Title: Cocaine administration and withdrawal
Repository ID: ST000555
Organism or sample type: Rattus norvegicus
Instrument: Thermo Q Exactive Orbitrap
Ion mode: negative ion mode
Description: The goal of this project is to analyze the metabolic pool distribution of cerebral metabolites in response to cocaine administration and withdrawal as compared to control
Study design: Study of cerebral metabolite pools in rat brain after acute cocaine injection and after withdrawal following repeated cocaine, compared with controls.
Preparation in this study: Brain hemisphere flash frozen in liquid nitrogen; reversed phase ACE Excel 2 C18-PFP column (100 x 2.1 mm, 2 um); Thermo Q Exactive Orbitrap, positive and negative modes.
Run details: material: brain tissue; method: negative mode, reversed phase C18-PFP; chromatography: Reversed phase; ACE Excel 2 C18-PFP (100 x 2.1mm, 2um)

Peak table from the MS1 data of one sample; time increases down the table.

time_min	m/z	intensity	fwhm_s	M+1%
5.97	398.1	2.1e4	2	-
5.97	542.1	2.0e4	2	-
5.97	650.8	1.8e4	7	-
5.97	541.5	1.8e4	3	-
5.97	684.0	1.4e4	4	-
5.97	601.4	1.4e4	10	-
5.97	936.3	1.4e4	2	-
5.97	906.0	1.3e4	4	-
5.97	425.2	1.2e4	2	-
5.97	682.4	1.2e4	3	-
5.97	772.9	1.2e4	2	-
5.97	448.5	1.2e4	13	-
5.97	989.5	1.2e4	2	-
5.97	997.4	1.0e4	7	-
5.97	619.6	1.0e4	6	-
5.97	308.5	1.0e4	2	-
5.97	692.9	9.8e3	4	-
5.97	537.7	9.7e3	7	-
5.97	228.4	9.5e3	6	-
5.97	837.3	9.4e3	4	-
5.97	792.3	9.1e3	2	-
5.97	999.1	8.8e3	3	-
5.97	963.0	8.3e3	4	-
5.97	521.6	8.2e3	3	-
5.97	777.0	8.1e3	2	-
5.97	472.4	7.6e3	9	-
5.97	666.3	7.3e3	4	-
5.97	914.1	2.1e4	9	-
5.97	607.6	1.8e4	4	-
5.97	701.3	1.7e4	4	66
5.97	272.8	1.6e4	2	-
5.97	608.8	1.5e4	4	-
5.97	966.3	1.4e4	3	-
5.97	681.5	1.2e4	6	-
5.97	899.8	1.1e4	2	-
5.97	710.6	1.1e4	6	-
5.97	555.5	1.1e4	3	-
5.97	594.6	1.0e4	1	-
5.97	513.4	9.2e3	7	-
5.97	787.0	9.0e3	6	-
